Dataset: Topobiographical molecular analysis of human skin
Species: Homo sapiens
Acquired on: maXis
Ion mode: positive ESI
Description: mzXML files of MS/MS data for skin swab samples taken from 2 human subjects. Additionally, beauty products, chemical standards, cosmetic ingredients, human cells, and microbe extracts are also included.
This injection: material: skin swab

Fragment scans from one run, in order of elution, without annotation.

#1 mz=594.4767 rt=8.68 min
mz: 591.965 591.464 592.467 591.392 583.452 582.948 568.930 590.890 591.884 173.154
relative abundance: 100 90 52 17 15 12 9 8 8 7

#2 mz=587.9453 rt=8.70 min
mz: 579.397 582.945 579.898 173.152 580.398 115.111 338.226 584.412 231.196 349.256
relative abundance: 100 87 83 65 51 46 42 29 27 27

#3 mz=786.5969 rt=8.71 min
mz: 783.577 783.073 784.074 784.578 785.078 173.152 115.111 117.090 369.258 782.609
relative abundance: 100 62 52 19 8 4 4 3 3 3

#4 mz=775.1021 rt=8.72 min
mz: 772.581 772.080 173.153 773.083 115.111 231.195 117.090 291.217 298.741 233.175
relative abundance: 100 85 62 45 38 27 20 19 19 19

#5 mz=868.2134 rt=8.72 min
mz: 115.110 173.153 786.049 582.908 117.094 231.197 233.178 582.393 712.562 785.547
relative abundance: 100 94 78 58 57 57 55 51 48 45

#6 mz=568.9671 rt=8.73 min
mz: 173.154 269.719 231.196 115.111 298.742 233.174 327.761 175.133 214.155 289.237
relative abundance: 100 46 38 37 30 28 23 20 19 19

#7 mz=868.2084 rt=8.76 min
mz: 173.152 785.558 115.110 783.566 175.131 117.089 347.277 859.659 231.193 269.712
relative abundance: 100 78 73 51 49 47 47 40 37 35

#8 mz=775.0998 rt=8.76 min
mz: 772.583 772.080 173.153 773.080 231.195 115.111 773.586 289.237 117.092 270.216
relative abundance: 100 71 52 45 39 30 25 18 14 11

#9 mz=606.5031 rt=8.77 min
mz: 598.452 597.954 117.093 289.240 598.946 438.832 600.430 173.155 273.187 298.743
relative abundance: 100 83 63 61 61 58 51 47 47 47

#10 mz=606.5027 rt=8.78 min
mz: 597.952 598.458 600.429 117.091 269.722 173.155 298.735 600.940 598.957 233.174
relative abundance: 100 67 35 21 21 20 20 18 15 15

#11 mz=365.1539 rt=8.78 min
mz: 107.964 243.098 158.963 167.186 296.869 129.986
relative abundance: 100 97 63 63 63 59

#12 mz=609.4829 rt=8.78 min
mz: 606.971 606.468 607.471 598.453 597.955 115.109 173.154 175.134 598.958 607.964
relative abundance: 100 77 54 48 44 26 25 21 18 18

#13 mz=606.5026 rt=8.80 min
mz: 597.954 598.459 115.111 173.154 600.434 598.959 600.934 231.197 269.719 298.739
relative abundance: 100 61 39 37 35 34 27 26 16 14

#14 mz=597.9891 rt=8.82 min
mz: 173.153 231.196 269.719 175.132 233.175 115.111 298.743 241.197 270.222 327.761
relative abundance: 100 81 67 57 46 41 37 37 36 25

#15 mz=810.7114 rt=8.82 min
mz: 145.122 289.239 217.181 290.241 361.293 146.125 505.418 433.347 793.650 434.361
relative abundance: 100 62 42 29 25 22 20 16 13 12

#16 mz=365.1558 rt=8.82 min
mz: 243.098 120.990 107.966 282.105 281.114 163.068
relative abundance: 100 44 40 40 38 37

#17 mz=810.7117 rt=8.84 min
mz: 145.122 289.237 217.181 361.296 793.643 290.239 433.348 505.412 794.645 362.299
relative abundance: 100 75 51 23 23 17 14 13 13 12

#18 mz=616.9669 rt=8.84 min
mz: 613.430 173.152 608.920 609.417 608.415 115.113 613.944 231.192 327.758 365.143
relative abundance: 100 90 60 55 53 45 43 40 38 35

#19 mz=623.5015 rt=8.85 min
mz: 620.483 620.983 621.486 621.984 173.156 620.415 612.470 619.912 618.123 620.908
relative abundance: 100 96 70 32 27 22 14 14 11 10

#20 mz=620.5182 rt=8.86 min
mz: 617.937 617.431 616.930 173.152 117.090 611.969 115.111 612.470 618.435 598.456
relative abundance: 100 68 42 41 40 37 36 26 26 24

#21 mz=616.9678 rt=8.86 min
mz: 173.152 613.426 608.424 115.111 612.476 117.091 579.446 608.926 612.929 569.008
relative abundance: 100 52 50 46 41 34 26 25 24 23

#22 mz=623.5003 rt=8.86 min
mz: 620.484 620.985 621.487 621.990 173.153 612.471 611.969 620.410 115.113 619.911
relative abundance: 100 91 51 17 16 15 8 8 8 8

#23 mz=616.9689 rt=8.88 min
mz: 611.970 173.152 608.923 608.421 613.926 233.173 613.425 612.476 612.931 117.091
relative abundance: 100 91 62 61 58 46 39 35 34 33

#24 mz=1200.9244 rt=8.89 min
mz: 129.993 573.404 988.546 610.908 371.744 375.198 611.468 611.960 620.409 1167.520
relative abundance: 100 89 78 74 70 70 70 70 70 70

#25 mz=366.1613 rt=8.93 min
mz: 243.093 244.111 129.991 141.113 194.951 232.975 229.146
relative abundance: 100 92 81 77 77 77 73

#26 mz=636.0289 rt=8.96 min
mz: 627.484 626.975 233.171 629.955 115.112 629.456 173.153 633.499 357.279 268.834
relative abundance: 100 84 55 49 45 43 39 37 34 31

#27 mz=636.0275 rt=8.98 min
mz: 626.976 627.474 173.152 231.194 115.114 117.091 299.238 414.822 634.484 174.156
relative abundance: 100 90 66 59 50 44 34 32 31 28

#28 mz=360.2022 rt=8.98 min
mz: 163.076 105.034 164.080 192.941 191.111
relative abundance: 100 23 16 7 6

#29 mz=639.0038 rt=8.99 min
mz: 635.489 635.991 636.494 627.477 636.996 629.951 626.967 231.194 115.109 173.154
relative abundance: 100 87 83 46 30 19 18 17 16 16

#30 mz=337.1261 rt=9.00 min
mz: 224.883 105.071 135.009 300.870 129.991 271.861
relative abundance: 100 96 96 85 73 73
